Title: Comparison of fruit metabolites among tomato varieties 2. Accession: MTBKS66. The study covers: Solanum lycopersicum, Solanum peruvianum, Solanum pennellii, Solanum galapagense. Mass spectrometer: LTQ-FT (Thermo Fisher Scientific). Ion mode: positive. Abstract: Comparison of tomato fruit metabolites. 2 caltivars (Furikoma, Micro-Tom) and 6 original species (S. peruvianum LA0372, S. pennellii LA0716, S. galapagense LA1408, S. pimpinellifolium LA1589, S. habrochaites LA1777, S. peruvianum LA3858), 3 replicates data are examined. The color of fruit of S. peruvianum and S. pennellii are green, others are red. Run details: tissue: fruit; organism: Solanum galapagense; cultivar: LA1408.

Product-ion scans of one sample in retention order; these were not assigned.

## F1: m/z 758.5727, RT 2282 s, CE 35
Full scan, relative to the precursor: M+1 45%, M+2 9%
>50%:
478.3673, 502.5364
15-50%:
496.3210, 657.3355, 667.9268
<15%:
445.3825, 516.3718, 520.4740, 573.5820, 575.7355, 596.1867, 597.8176, 617.2639, 659.3218

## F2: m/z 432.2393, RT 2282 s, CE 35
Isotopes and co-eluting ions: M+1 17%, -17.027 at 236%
>50%:
415.0319
<15%:
231.2244, 295.3121, 397.1022, 404.4093, 415.8051

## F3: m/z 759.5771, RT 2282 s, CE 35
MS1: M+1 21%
>50%:
496.2299, 503.4250
15-50%:
265.7717, 478.5776, 497.3376, 502.3182, 520.2833, 520.9977
<15%:
493.5053, 533.3983, 575.4732, 618.5703, 681.1160, 698.7077

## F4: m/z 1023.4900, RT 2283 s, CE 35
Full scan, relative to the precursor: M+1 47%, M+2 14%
>50%:
715.6158, 861.5712, 891.2131
15-50%:
415.0461, 990.3516
<15%:
491.0728

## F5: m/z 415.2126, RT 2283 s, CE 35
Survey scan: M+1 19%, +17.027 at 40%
>50%:
119.1277
15-50%:
276.9810, 295.0868
<15%:
117.0963, 127.1461, 145.0878, 151.1379, 216.9458, 247.0752, 259.1430, 279.1976, 396.2186, 397.2376, 406.6937

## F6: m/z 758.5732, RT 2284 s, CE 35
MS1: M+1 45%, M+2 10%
>50%:
478.4293, 496.3367
15-50%:
497.1509, 502.0090, 520.0391, 522.2050, 574.9677, 575.9058, 740.5966
<15%:
573.4875, 617.7602

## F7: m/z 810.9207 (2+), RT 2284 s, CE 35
>50%:
680.0816, 736.3794, 737.0068
15-50%:
665.9540, 788.0705, 1164.5288
<15%:
722.5538, 727.6066, 793.5319, 994.3005, 1065.3755, 1165.5117, 1221.4651, 1222.6384

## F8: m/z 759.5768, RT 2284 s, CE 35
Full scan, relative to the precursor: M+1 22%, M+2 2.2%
>50%:
495.7845, 496.4583, 502.7349, 503.5345
15-50%:
221.1378, 362.8422, 415.0110, 478.2528, 479.2651, 502.1190, 518.1865, 520.4480, 603.4794
<15%:
575.3584

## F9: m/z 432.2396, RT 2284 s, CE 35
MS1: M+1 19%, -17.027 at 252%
>50%:
415.2166
<15%:
295.0856, 318.7919

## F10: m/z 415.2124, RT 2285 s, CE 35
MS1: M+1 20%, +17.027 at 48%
>50%:
119.0681
15-50%:
133.1205, 276.9656, 295.1384
<15%:
117.1326, 127.0495, 145.0822, 151.1196, 247.0755, 259.0700, 279.1777, 396.2044, 397.1380, 406.8635

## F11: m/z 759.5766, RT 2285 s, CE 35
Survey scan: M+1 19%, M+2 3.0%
>50%:
496.4545, 497.5035, 503.3350
15-50%:
502.1819, 729.3749
<15%:
533.5364, 573.4743, 575.9564, 608.0533, 627.5255, 741.2689

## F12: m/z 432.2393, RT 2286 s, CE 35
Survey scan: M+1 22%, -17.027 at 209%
>50%:
415.1080
<15%:
208.1598, 224.9852, 266.8239, 281.2278, 396.9776, 415.7710

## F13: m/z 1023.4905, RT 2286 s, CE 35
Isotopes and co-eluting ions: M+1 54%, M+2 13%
>50%:
963.1946
15-50%:
791.2130, 893.9375
<15%:
559.3617, 991.7014

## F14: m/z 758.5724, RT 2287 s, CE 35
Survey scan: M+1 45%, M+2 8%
>50%:
502.4218
15-50%:
478.3972, 495.9893, 531.5542, 624.6365
<15%:
442.9835, 520.3275, 575.5684, 689.2263, 704.9601, 724.2986

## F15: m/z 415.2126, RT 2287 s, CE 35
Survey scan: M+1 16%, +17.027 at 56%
>50%:
119.0814
15-50%:
276.9999, 295.1538
<15%:
117.0714, 127.1673, 151.1416, 246.9591, 259.1145, 279.2151, 396.2558, 397.3801, 400.0052, 404.1296, 406.8959

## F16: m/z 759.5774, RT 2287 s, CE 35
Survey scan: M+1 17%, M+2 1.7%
>50%:
479.0478, 496.4031, 502.3526, 503.4357, 520.5902
15-50%:
497.5363
<15%:
521.4374, 533.2758

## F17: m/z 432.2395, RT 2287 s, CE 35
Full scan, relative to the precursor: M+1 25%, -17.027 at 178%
>50%:
414.2218, 415.2693
15-50%:
348.1877, 367.2725, 371.0997, 386.4420, 396.1943, 400.4003, 404.3039
<15%:
167.1083, 314.7469, 370.1987, 382.9395, 391.2537

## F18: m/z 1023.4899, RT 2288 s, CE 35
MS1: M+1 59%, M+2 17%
>50%:
890.8724
15-50%:
693.7910, 711.4435, 892.4254, 990.0055
<15%:
364.1326, 395.2046, 608.2360, 699.8574, 734.4141, 771.0646, 898.2960

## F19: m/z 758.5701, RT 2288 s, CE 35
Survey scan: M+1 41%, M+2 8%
>50%:
496.3514, 502.4379
15-50%:
478.3562, 575.5342
<15%:
596.4528, 616.7636, 712.4034

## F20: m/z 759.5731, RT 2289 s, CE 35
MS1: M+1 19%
>50%:
496.3668, 502.4143
15-50%:
478.1863, 479.2056, 497.1198, 503.3602, 520.5270, 575.5492
<15%:
521.3253, 576.4384, 741.5764

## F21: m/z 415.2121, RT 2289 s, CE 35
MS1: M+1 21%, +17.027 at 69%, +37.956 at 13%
>50%:
133.1680, 295.2126, 396.2334
15-50%:
127.1127, 145.1872, 247.0124, 255.1940, 259.1752, 276.9705, 279.2222, 378.2383, 397.3074, 403.8599, 406.8373

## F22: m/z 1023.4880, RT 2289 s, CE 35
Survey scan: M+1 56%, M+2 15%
>50%:
567.0683, 625.2647, 699.6776, 891.8945, 1005.4641
15-50%:
431.1109, 485.0750, 681.5498, 687.6479, 710.9827, 778.7093, 779.8749

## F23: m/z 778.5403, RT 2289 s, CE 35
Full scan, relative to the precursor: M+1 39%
>50%:
500.2622, 553.3392
15-50%:
478.3885, 503.4668, 518.3597, 639.3826, 760.6161
<15%:
575.6060, 595.8773, 614.5801, 626.0542, 732.0938, 746.0600, 759.8472

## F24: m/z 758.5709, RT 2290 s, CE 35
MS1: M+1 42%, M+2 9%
>50%:
496.4136, 502.3920
15-50%:
478.3817, 520.4626, 573.6486
<15%:
684.6291

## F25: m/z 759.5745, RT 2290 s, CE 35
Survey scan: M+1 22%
>50%:
478.3970, 479.6505, 495.9318, 497.6060, 502.5657, 503.2708, 520.3955, 575.4280
15-50%:
251.0539, 449.6964, 503.8728, 533.4422, 576.5524, 741.2026

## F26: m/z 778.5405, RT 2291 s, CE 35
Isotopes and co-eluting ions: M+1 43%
>50%:
500.3774
15-50%:
518.2879, 553.5642
<15%:
434.2636, 479.5640, 486.3270, 510.1037, 624.3672, 637.4099, 649.9059, 651.1191, 724.6096, 759.8808, 760.5121

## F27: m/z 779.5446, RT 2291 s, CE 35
>50%:
500.4710, 527.5086, 553.8521
15-50%:
455.2880, 501.5083, 518.5065, 519.3628, 595.7044, 630.6172, 656.4567, 675.0389, 697.4127, 715.3704
<15%:
479.5031

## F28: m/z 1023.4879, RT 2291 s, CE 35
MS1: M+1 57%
>50%:
891.1410
15-50%:
332.3325, 565.0406, 627.3909, 729.4594, 743.7029, 870.8378, 941.4185, 1005.3584
<15%:
820.8573

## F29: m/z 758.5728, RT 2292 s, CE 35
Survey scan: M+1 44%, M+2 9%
>50%:
496.3671, 502.3547
15-50%:
419.7683, 573.2936, 575.6108, 739.8182
<15%:
281.0490, 351.0833, 478.0591, 512.1968, 610.2270, 616.1944

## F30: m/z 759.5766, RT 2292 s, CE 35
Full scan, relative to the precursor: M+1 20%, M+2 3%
>50%:
478.3763, 479.2982, 496.5719, 497.4894, 502.2385, 503.3873
15-50%:
521.2721, 575.7001, 726.9773
<15%:
392.9602, 494.2589

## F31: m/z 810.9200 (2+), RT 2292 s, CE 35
>50%:
736.5078
15-50%:
679.8115, 680.4726, 722.6496, 788.0980, 1164.5004
<15%:
666.0734, 727.6009, 737.3829, 793.6127, 1065.4681, 1165.4614, 1221.4652, 1222.5208

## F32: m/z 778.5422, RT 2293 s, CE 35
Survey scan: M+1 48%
>50%:
500.3606, 518.3577
15-50%:
507.1817, 546.4744
<15%:
357.2305, 455.3332, 471.1918, 478.2950, 502.3741, 621.3729, 637.9637, 649.9622, 743.3793, 761.1958

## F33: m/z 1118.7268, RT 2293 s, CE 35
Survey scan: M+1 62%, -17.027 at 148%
>50%:
1082.6444, 1100.2271
15-50%:
402.1568, 429.7191, 504.6005, 610.3857, 661.4003, 682.3950, 761.6489, 925.0820, 956.5181, 1009.1946, 1034.1079

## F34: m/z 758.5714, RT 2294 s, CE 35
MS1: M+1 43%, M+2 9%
>50%:
478.4131, 496.0383, 502.5071, 575.8060
<15%:
721.8642, 736.5593

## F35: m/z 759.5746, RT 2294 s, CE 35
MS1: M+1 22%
>50%:
496.5965, 497.3259, 502.5216
15-50%:
282.1767, 479.2969, 503.5054, 576.7531, 721.2979
<15%:
515.4316, 590.6525

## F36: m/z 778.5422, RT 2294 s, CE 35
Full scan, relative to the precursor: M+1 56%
>50%:
500.4255, 518.3712, 553.6041, 650.0572
15-50%:
455.3534, 490.8729, 502.4497, 548.7145, 595.3160, 635.5186, 637.4922
<15%:
419.4365, 617.9260, 734.5405

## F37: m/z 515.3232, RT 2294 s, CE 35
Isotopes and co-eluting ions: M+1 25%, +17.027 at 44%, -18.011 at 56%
>50%:
497.1530
15-50%:
353.2694, 405.2898, 424.9208, 443.2150, 449.3220, 458.9816, 461.2270, 479.2945, 497.9476, 502.2435
<15%:
311.8120, 407.0236, 409.4269

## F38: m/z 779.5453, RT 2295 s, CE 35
>50%:
500.2605, 501.2271, 527.3993
15-50%:
379.1271, 449.2515, 469.2884, 518.3021, 638.9221, 651.0265, 769.9871
<15%:
502.5809, 519.2549, 651.6974, 681.6077

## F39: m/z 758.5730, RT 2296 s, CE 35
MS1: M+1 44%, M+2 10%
>50%:
496.4414, 502.4012
15-50%:
443.3442, 478.0727, 478.6789, 499.9529, 506.4490, 520.4924, 573.3015
<15%:
313.3044, 504.4396, 551.1036, 617.9072, 739.2523

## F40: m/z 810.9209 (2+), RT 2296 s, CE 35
>50%:
680.0556, 736.5493
15-50%:
666.0064, 788.0756, 1164.4390
<15%:
722.6257, 728.0789, 737.4021, 793.4741, 1065.3737, 1066.5796, 1165.4569, 1221.5876, 1222.5493

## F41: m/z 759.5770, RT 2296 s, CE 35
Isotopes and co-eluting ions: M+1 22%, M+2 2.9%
>50%:
478.3687, 496.2756, 502.3320
15-50%:
497.3126, 503.4807, 616.4258
<15%:
470.8862, 479.4409, 533.4059, 576.4722, 617.1489, 660.6376, 661.6887, 714.2573

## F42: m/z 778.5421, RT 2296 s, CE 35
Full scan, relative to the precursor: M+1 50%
>50%:
500.3701
15-50%:
333.1059, 359.2296, 455.3103, 478.5417, 485.0357, 502.5858, 518.3771, 553.9717, 635.3665, 649.5352, 760.5992
<15%:
719.4387, 725.9230

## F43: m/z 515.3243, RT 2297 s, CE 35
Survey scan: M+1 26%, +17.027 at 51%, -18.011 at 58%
>50%:
497.1498
15-50%:
353.1307, 425.1286, 461.3118, 479.1674
<15%:
261.1415, 277.3254, 351.0007, 374.7265, 377.3284, 395.2856, 407.1441, 495.6968, 502.3828

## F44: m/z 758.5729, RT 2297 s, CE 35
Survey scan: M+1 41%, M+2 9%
>50%:
502.5294, 575.4746
15-50%:
478.4780, 496.3129, 739.2198
<15%:
617.6237

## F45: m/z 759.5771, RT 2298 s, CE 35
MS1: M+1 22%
>50%:
478.5645, 496.4709, 502.3334, 503.3498
15-50%:
477.4779, 479.4230, 497.2478, 533.3917, 576.8290, 616.5264
<15%:
505.5253, 575.3593, 658.8760, 741.9416

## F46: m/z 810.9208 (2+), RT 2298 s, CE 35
>50%:
736.5462
15-50%:
679.7697, 680.4741, 788.1010
<15%:
666.2233, 722.4053, 723.2126, 737.4308, 793.2185, 994.4592, 1065.4695, 1164.5547, 1165.5134, 1221.4761

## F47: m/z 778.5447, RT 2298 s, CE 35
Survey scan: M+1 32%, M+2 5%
>50%:
500.3575, 518.1595, 554.2047
15-50%:
504.4484, 650.3554, 719.4305, 742.1339
<15%:
255.0217, 521.8048, 575.3871, 634.9666, 639.1980, 646.2830, 728.9824

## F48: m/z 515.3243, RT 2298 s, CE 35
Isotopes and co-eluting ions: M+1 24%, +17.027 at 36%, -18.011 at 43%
>50%:
497.2145
15-50%:
353.3181, 419.2736, 461.2768, 479.4113
<15%:
305.2131, 315.3686, 349.4129, 371.3633, 403.1258, 405.0891, 425.2866, 433.1777, 502.3775

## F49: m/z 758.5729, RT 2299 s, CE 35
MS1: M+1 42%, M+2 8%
>50%:
478.3879, 496.2402, 502.4169
15-50%:
520.3972, 573.3922, 575.3365, 687.4699
<15%:
443.5330, 477.3713, 522.3405

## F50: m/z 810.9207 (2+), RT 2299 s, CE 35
>50%:
680.0191, 736.5647
15-50%:
788.0611, 1164.4956
<15%:
666.0704, 680.8383, 722.5989, 728.0367, 737.3914, 793.1155, 1065.4705, 1165.5151, 1221.5951, 1222.5372

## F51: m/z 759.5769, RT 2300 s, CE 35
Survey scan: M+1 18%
>50%:
478.4442, 479.4321, 496.2386, 497.4004, 502.4959, 575.2920
15-50%:
422.9379, 520.0889, 564.0303, 576.8764, 638.8420, 700.1334
<15%:
225.1666, 503.6083

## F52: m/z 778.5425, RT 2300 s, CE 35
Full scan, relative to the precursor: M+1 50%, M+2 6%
>50%:
500.4672, 518.3983, 553.6324
15-50%:
479.4084, 512.7339, 584.2139, 595.7397
<15%:
319.2739, 471.9332, 504.5680, 536.2271, 636.6939, 666.5485, 720.2432

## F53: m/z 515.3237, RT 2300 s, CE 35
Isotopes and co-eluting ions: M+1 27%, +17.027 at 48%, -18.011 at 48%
>50%:
497.4419
15-50%:
319.2817, 353.1061, 381.1360, 423.2654, 424.8250, 457.4642, 461.2443, 499.2484
<15%:
349.3530, 406.9085, 437.3155, 479.2950, 502.5900

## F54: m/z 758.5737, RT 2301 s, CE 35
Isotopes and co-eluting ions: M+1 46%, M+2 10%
>50%:
478.3729, 496.5621, 502.3932
15-50%:
262.1426, 505.0439, 520.2637, 575.5037, 590.8515

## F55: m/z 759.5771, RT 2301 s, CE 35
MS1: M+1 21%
>50%:
478.9222, 502.4415
15-50%:
496.5218, 497.2112, 503.4379, 616.0841
<15%:
479.7172, 574.1343, 617.0717, 739.2466

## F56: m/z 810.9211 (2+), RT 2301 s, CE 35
>50%:
736.5649
15-50%:
679.8394, 680.5065, 1164.4803
<15%:
666.4764, 722.3594, 723.1614, 737.4680, 787.8099, 788.5282, 793.4055, 1065.4880, 1165.5443, 1221.5155

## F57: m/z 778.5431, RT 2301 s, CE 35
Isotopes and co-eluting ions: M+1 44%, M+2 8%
>50%:
478.9933, 500.1215, 518.3264, 575.6667, 649.7629, 739.8275, 760.4784
15-50%:
442.0698, 455.0646, 478.2834, 502.4363, 511.4742, 614.3782, 711.0413

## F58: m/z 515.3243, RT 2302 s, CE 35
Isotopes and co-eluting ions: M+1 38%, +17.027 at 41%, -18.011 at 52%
>50%:
497.2065
15-50%:
319.2391, 353.0803, 483.2146, 498.1249, 500.5764, 502.2006
<15%:
320.2969, 400.2729, 405.1767, 424.7197, 425.3281, 426.3389, 479.3651

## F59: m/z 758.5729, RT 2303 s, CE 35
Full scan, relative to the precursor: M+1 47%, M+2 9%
>50%:
496.4054, 502.3433
15-50%:
324.2977, 478.4011, 708.0645, 720.9232, 741.1505
<15%:
373.2900, 393.2375, 573.6004, 575.7811

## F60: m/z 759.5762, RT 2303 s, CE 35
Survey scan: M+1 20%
>50%:
478.3937, 496.4313, 502.3362
15-50%:
503.0665, 575.4893
<15%:
419.1154, 437.0974, 479.2795, 484.1063, 495.8279, 519.7233, 604.6074, 613.0545, 629.2793

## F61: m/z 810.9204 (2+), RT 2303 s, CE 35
>50%:
736.5423
15-50%:
679.7947, 680.4514, 788.0680, 1164.5164
<15%:
666.0653, 722.3013, 722.9084, 737.4769, 994.4184, 1065.4404, 1165.4404, 1221.6211, 1222.5989

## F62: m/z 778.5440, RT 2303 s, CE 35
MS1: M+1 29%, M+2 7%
>50%:
500.2096, 553.7484
15-50%:
455.1313, 518.1799, 553.1408, 595.4960, 604.8361, 608.5258, 649.9531
<15%:
502.5058, 571.5220, 597.2133, 614.9490, 666.6094

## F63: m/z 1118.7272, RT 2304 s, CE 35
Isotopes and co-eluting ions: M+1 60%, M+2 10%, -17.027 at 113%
>50%:
522.4874, 536.0222, 604.0895
15-50%:
648.3220

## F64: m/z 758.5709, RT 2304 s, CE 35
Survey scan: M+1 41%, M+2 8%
>50%:
478.3558, 496.2974
15-50%:
446.1287, 502.4741, 575.4360, 630.0884
<15%:
417.2869, 520.0785, 573.5261, 615.8811

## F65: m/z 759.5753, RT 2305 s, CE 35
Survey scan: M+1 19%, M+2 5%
>50%:
496.2319, 502.3369
15-50%:
463.2667, 478.4425, 479.3817, 497.3010, 503.4564, 659.7139
<15%:
422.1682, 520.3354, 547.3999, 574.6610, 575.7016, 576.4492

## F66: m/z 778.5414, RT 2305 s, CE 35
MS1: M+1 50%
>50%:
500.3486, 518.2258, 554.0588
15-50%:
455.2486, 503.4019, 666.2174, 722.5193, 759.9229
<15%:
341.3489, 357.3758, 418.7694, 490.9635, 559.0425, 631.0488

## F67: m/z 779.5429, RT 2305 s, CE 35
>50%:
500.3623, 501.3419, 518.4193, 519.4302, 527.3817, 743.5950
15-50%:
441.3896, 455.2338, 502.3632, 511.2777, 636.1502, 637.9232, 638.5383, 736.7110

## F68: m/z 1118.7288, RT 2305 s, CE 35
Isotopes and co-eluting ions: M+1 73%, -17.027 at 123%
>50%:
510.3416, 609.4851
15-50%:
454.3267, 504.3187, 792.5898, 826.5054, 926.3381, 1101.4489

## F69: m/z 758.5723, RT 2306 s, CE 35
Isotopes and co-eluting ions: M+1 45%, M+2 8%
>50%:
496.3926, 520.3785
15-50%:
277.0863, 478.1429, 502.2878, 575.5201
<15%:
497.0823, 589.4495, 615.5325, 730.1408

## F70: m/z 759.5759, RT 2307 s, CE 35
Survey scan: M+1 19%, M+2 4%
>50%:
478.3454, 503.4384
15-50%:
479.2955, 496.3132, 502.2745, 576.5165
<15%:
369.3093, 443.4235, 492.3602, 497.3738, 531.4683, 619.3759

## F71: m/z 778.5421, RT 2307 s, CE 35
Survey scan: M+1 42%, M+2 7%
>50%:
500.3586, 518.3713, 553.7800
15-50%:
455.3534, 478.1828, 503.4560, 576.5588, 616.3493, 641.8317, 650.3630, 665.1249, 727.3541, 760.6198
<15%:
532.3934

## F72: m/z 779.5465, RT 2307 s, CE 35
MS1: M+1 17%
>50%:
500.5098
15-50%:
518.5413, 578.8141, 681.7712, 720.3932
<15%:
453.4980, 480.3562, 481.4063, 495.4722, 501.5018, 667.1677, 697.3458, 735.6470, 761.1761

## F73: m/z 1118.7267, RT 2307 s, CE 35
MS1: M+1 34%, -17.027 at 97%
>50%:
981.2869
15-50%:
503.5105, 610.0706, 660.5845, 916.3822, 946.4410, 1015.2955

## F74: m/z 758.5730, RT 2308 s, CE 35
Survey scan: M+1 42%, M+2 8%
>50%:
502.3552
15-50%:
496.3376
<15%:
280.7583, 478.5446, 520.4164, 533.3831, 575.5030, 609.4973, 610.4158, 617.5834

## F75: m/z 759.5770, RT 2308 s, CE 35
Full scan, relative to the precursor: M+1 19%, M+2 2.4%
>50%:
479.2464, 496.3487, 502.4526, 503.4714
15-50%:
294.9134, 478.4173, 497.2058, 520.2462, 616.5037
<15%:
265.3234, 565.3038, 574.0369, 576.2211, 642.3653

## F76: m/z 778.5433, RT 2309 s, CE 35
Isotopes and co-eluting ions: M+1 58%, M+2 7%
>50%:
500.4669, 518.2834
15-50%:
455.1775, 478.4100, 521.1805, 553.8229, 649.4908, 760.2881
<15%:
497.7225, 499.7583, 504.5616, 535.6838, 651.6071, 728.4790

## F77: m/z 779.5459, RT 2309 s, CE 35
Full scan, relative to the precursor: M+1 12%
>50%:
500.3425, 518.1345
15-50%:
455.2780, 501.3774, 549.2619, 554.3264, 616.8875, 649.2419, 650.7416, 679.2750, 682.4660, 708.6627, 761.3414
<15%:
635.6715

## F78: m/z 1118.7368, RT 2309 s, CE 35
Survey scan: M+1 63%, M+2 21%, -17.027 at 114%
>50%:
449.3639, 502.2057, 666.2742, 731.1301
15-50%:
609.3661, 610.4572, 756.3927, 795.3143, 926.7670, 964.5160, 1086.9331
<15%:
1055.5439

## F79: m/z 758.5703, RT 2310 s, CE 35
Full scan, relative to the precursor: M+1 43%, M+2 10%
>50%:
478.3203, 496.4350, 502.2812, 575.5096
15-50%:
520.7112, 591.8544, 617.1747
<15%:
520.1102

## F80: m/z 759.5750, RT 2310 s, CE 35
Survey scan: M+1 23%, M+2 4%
>50%:
478.3438, 479.4167, 496.3426, 502.3467
15-50%:
503.4615, 575.3736, 576.8334
<15%:
443.2025, 497.4987, 501.1685, 521.4025, 533.4628, 576.1269, 715.8375

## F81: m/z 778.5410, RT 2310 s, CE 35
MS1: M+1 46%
>50%:
500.3604
15-50%:
518.2386, 567.4118, 650.2087, 703.2524, 760.0881
<15%:
455.4672, 478.2100, 502.2050, 517.4955, 553.7220, 576.6922, 705.7798, 746.3465

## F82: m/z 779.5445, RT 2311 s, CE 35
>50%:
500.8655, 518.1719, 519.1652, 553.5650, 554.6852, 723.4344, 761.5618
15-50%:
437.4070, 456.4015, 478.1744, 502.2294, 649.8864, 730.0110, 743.2957

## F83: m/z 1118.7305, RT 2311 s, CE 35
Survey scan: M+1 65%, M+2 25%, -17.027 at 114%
>50%:
912.2688
15-50%:
860.0569, 870.1490
<15%:
600.0544, 667.0947, 914.1550, 1060.8464

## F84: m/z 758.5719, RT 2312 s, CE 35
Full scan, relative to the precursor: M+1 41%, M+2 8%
>50%:
478.4382, 496.3682, 502.2750
15-50%:
228.2525, 575.1111, 575.7122, 585.2119
<15%:
385.2485, 535.2875, 601.6260, 738.0960, 740.9164

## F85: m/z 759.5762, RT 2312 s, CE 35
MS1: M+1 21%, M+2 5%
>50%:
496.4828, 497.3807
15-50%:
478.3357, 479.1790, 502.2133, 503.3318, 575.5875, 693.1871, 723.1487
<15%:
321.1500, 521.2885, 574.9123, 576.6161, 617.0441

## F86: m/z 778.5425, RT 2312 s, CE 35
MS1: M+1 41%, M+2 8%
>50%:
500.3124, 553.6700
15-50%:
502.5338, 518.3553, 649.9965, 760.1263
<15%:
455.0693, 469.2920, 478.4376, 479.3748, 483.2574, 586.1405, 637.5574, 680.5381

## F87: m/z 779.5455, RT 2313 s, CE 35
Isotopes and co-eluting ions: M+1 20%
>50%:
501.4657, 518.4216, 519.4117, 554.6890, 749.2061
15-50%:
261.2752, 456.2252, 502.7236, 553.9594, 596.2644, 617.6105, 638.4384, 681.5792, 697.4470

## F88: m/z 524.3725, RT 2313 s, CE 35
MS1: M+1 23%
>50%:
506.3798
15-50%:
184.1386

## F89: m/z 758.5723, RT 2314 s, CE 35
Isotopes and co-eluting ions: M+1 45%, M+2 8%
>50%:
502.4210
15-50%:
478.4499, 496.4208, 575.5146, 701.2881
<15%:
262.1140, 408.6947, 429.1278, 464.4473, 554.0762, 573.8468, 601.7969, 740.3799

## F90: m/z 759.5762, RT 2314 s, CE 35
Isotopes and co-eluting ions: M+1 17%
>50%:
496.2332, 497.5787, 503.5073
15-50%:
267.8950, 419.1727, 478.4097, 479.4674, 496.9061, 502.3890, 533.4933, 741.7405
<15%:
444.0773, 476.9725, 575.4747

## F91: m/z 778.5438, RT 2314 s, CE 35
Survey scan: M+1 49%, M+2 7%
>50%:
500.3649, 649.7324
15-50%:
455.3743, 503.3234, 518.3584, 553.4343, 637.5093
<15%:
456.2050, 597.9374, 638.4252, 642.2112, 703.7717, 718.7304, 760.2039
